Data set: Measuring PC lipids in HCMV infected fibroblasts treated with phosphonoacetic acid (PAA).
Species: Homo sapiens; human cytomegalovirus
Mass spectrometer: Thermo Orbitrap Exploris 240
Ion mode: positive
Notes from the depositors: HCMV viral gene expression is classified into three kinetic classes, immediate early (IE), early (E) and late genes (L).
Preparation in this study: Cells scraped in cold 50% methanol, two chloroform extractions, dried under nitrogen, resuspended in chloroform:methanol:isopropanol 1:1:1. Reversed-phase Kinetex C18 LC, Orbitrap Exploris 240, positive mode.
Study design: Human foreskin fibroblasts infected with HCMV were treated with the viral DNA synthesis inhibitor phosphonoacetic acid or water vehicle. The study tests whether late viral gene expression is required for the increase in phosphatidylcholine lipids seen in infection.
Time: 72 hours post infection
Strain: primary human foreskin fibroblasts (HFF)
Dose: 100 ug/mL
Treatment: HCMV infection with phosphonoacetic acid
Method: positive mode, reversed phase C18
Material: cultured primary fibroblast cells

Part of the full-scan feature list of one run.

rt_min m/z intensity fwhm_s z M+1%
12.69 1010.911 2.0e5 11 1 72
12.69 816.759 1.9e5 7 1 56
12.69 959.803 1.2e5 11 - -
12.69 593.598 1.1e5 46 - -
12.69 533.439 1.0e5 19 - -
12.69 422.327 9.6e4 19 - -
12.71 909.788 6.9e5 6 1 76
12.71 754.743 6.2e5 5 1 57
12.71 1323.265 5.2e5 4 - -
12.71 740.724 4.1e5 8 1 36
12.71 788.728 4.0e5 6 1 76
12.71 726.712 3.8e5 5 - -
12.71 1328.220 3.8e5 3 - -
12.71 386.378 1.3e5 8 - -
12.71 207.186 1.1e5 17 - -
12.71 680.703 9.3e4 75 - -
12.71 536.165 7.0e4 23 - -
12.73 670.650 3.6e5 5 1 65
12.73 925.761 3.0e5 6 1 77
12.73 691.579 2.1e5 5 1 55
12.73 1065.883 2.0e5 4 1 81
12.73 472.436 1.9e5 12 - -
12.73 372.319 1.3e5 18 - -
12.74 1349.280 2.9e5 5 1 65
12.74 1354.238 1.7e5 4 - -
12.74 866.817 1.1e5 13 - -
12.74 707.491 7.5e4 12 - -
12.76 981.866 1.6e5 16 - -
12.76 699.255 1.1e5 19 1 66
12.76 867.819 1.0e5 8 - -
12.76 610.625 7.8e4 13 - -
12.76 492.884 7.6e4 15 - -
12.77 717.595 4.3e5 5 1 35
12.77 1376.301 2.7e5 4 - -
12.77 1381.256 2.3e5 4 - -
12.77 625.643 2.1e5 82 - -
12.77 942.848 1.8e5 12 1 72
12.77 488.872 1.3e5 22 - -
12.77 423.326 1.2e5 24 - -
12.77 520.436 9.8e4 18 - -
